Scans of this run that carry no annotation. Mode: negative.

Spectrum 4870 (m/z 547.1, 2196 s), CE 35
500.8|999
433.0|168
499.9|51

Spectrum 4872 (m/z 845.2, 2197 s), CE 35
723.1|999
724.1|305
300.0|54
591.0|45

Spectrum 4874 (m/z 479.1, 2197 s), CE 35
433.0|999

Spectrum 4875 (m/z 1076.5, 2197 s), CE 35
1030.2|999

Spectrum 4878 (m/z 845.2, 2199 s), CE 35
723.1|999
724.1|315
299.9|48
609.1|41

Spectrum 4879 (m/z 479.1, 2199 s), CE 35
433.0|999

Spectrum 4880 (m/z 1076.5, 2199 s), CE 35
1030.2|999

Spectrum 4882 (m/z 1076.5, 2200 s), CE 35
1030.3|999

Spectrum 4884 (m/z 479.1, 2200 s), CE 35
433.0|999

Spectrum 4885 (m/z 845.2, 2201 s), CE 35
723.0|999
724.1|330
591.1|48

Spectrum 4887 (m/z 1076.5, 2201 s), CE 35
1030.2|999

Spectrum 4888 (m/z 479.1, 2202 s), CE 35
433.0|999

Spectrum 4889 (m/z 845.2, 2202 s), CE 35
723.0|999
724.1|321
591.2|44
609.0|43
299.9|43

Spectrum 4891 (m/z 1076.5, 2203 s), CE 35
1030.2|999

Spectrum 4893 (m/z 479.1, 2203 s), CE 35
433.0|999

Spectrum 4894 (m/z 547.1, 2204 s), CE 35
500.8|999
433.0|155

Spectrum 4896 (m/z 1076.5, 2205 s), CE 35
1030.2|999

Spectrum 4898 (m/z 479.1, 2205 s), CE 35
433.0|999

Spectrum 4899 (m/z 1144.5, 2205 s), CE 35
1098.1|999

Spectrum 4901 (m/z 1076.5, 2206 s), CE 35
1030.3|999

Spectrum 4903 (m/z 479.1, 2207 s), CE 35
433.1|999

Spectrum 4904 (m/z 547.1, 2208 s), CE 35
500.8|999
433.1|156

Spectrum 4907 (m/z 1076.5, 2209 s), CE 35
1030.2|999

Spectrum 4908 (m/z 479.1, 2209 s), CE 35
433.0|999

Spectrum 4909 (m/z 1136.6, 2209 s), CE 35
1090.2|999

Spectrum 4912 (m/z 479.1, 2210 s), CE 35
433.0|999

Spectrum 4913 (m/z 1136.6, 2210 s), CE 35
1090.3|999

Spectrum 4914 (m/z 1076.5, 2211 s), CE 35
1030.3|999

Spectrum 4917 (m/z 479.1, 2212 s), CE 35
433.0|999

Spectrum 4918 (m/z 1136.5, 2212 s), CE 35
1090.2|999

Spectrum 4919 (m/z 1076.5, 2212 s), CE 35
1030.3|999

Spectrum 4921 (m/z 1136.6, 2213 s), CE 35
1090.3|999

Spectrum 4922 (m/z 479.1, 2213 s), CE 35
433.0|999

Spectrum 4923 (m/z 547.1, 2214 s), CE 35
500.9|999
433.0|160
500.2|89

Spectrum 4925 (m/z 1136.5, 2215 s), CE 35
1090.3|999

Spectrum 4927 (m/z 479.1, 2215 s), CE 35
433.0|999

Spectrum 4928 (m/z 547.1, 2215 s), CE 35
500.8|999
433.1|163

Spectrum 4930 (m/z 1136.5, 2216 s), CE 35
1090.2|999

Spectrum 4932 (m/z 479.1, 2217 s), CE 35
433.0|999

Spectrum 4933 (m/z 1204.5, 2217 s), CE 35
1158.1|999

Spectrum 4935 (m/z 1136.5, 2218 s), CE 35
1090.2|999

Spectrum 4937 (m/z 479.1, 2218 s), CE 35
433.0|999

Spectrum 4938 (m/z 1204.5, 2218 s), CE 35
1158.0|999

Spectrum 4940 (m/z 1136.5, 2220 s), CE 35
1090.2|999

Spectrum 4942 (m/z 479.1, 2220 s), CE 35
433.0|999

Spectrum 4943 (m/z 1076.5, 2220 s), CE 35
1030.3|999

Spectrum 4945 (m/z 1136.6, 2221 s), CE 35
1090.2|999

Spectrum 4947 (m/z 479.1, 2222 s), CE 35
433.0|999
432.1|41

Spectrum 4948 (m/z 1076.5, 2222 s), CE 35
1030.2|999

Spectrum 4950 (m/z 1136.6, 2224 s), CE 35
1090.3|999

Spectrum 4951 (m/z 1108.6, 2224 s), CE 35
1062.3|999

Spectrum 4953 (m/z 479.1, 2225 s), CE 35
433.0|999
388.0|89
432.1|74

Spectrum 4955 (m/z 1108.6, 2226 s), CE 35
1062.3|999

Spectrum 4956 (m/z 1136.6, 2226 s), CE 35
1090.2|999

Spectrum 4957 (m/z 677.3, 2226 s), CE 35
645.2|999
617.1|944
659.1|543
646.1|307
618.3|283
520.2|207
643.1|197
660.2|197
627.1|153
585.1|128

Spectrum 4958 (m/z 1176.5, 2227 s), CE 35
1130.1|999

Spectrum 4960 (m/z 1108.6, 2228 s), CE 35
1062.2|999

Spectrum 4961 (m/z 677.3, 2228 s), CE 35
617.1|999
645.2|916
659.1|538
646.2|325
618.1|293
520.1|225
660.1|194
643.0|169
627.2|160
585.1|133

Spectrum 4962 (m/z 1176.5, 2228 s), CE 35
1130.1|999

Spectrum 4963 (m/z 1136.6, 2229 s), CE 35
1090.2|999

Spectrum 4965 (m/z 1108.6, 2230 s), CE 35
1062.3|999

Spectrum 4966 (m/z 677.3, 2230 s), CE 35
645.1|999
617.2|907
659.0|482
646.2|330
618.3|289
520.1|214
660.2|175
643.2|146
585.1|132
627.1|126

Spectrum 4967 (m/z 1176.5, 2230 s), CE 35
1130.1|999

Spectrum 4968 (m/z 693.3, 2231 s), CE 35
536.1|999
633.1|364
537.1|185
675.1|180
661.0|128
634.2|123
355.0|87
524.3|72
601.0|71
504.1|54

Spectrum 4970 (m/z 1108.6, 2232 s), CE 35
1062.3|999

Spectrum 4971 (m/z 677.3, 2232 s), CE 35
645.1|999
617.1|894
659.1|510
646.1|381
618.2|315
660.1|222
520.1|208
627.1|129
643.1|124
585.1|89

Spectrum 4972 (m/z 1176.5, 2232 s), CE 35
1130.1|999

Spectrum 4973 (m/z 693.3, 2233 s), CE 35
536.0|999
633.0|409
675.1|186
537.1|181
634.1|129
661.1|110
601.0|87
676.1|62
355.1|60
524.2|56

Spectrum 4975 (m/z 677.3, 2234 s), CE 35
645.1|999
617.2|922
659.1|475
646.1|378
618.2|330
520.1|190
660.1|184
627.1|167
585.1|118
643.1|105

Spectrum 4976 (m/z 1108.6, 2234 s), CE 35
1062.3|999

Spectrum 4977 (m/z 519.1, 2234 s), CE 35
474.9|999
271.1|145
488.1|50

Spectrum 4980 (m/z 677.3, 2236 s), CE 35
617.2|999
645.1|958
659.1|503
646.1|361
618.2|326
520.1|214
660.1|187
627.1|159
585.0|135
643.2|128

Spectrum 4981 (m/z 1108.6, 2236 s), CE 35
1062.3|999

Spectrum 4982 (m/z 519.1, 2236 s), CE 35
475.0|999
271.1|138

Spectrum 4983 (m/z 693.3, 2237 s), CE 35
536.1|999
633.1|376
537.1|164
675.1|141
634.1|129
661.1|80
676.2|67
601.2|58
355.1|56
524.2|55

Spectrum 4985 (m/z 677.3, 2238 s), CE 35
645.2|999
617.2|984
659.1|562
646.2|362
618.3|311
520.1|234
660.1|182
627.1|167
643.1|163
585.1|126

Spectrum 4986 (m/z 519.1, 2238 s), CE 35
475.0|999
271.0|149
488.1|47

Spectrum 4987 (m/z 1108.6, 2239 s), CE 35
1062.2|999

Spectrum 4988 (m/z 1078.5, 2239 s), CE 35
1032.3|999

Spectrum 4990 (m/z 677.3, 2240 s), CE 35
645.1|999
617.1|929
659.0|521
646.2|374
618.1|334
660.2|192
520.1|188
643.1|181
627.1|148
585.1|139

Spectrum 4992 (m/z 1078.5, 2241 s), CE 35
1032.2|999

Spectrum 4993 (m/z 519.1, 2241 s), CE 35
474.9|999
271.0|135

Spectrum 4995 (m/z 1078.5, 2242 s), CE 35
1032.2|999

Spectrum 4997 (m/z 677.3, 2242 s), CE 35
645.2|999
617.1|971
659.2|496
646.2|358
618.2|336
520.1|237
643.1|237
660.2|160
585.2|152
627.2|149

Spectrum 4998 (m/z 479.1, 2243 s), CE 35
433.1|999
432.0|46
388.0|43

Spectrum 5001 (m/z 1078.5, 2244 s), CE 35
1032.3|999

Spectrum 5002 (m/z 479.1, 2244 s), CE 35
433.1|999
388.1|40

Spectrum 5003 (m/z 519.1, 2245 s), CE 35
474.9|999
271.0|170

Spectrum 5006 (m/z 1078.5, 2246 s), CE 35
1032.3|999

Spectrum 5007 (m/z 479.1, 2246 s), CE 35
433.0|999

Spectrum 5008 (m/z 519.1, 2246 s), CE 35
474.9|999
271.0|154

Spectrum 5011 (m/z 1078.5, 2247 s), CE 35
1032.2|999

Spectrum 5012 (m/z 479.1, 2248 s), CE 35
433.0|999

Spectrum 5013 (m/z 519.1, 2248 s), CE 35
475.0|999
271.0|144

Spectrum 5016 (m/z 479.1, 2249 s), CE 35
433.0|999

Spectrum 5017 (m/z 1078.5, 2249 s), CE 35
1032.2|999

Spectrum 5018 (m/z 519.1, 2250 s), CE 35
475.0|999
271.1|160

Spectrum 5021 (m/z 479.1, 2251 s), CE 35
432.9|999

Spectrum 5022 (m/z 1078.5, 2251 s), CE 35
1032.2|999

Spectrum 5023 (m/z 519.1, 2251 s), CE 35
475.0|999
271.0|152
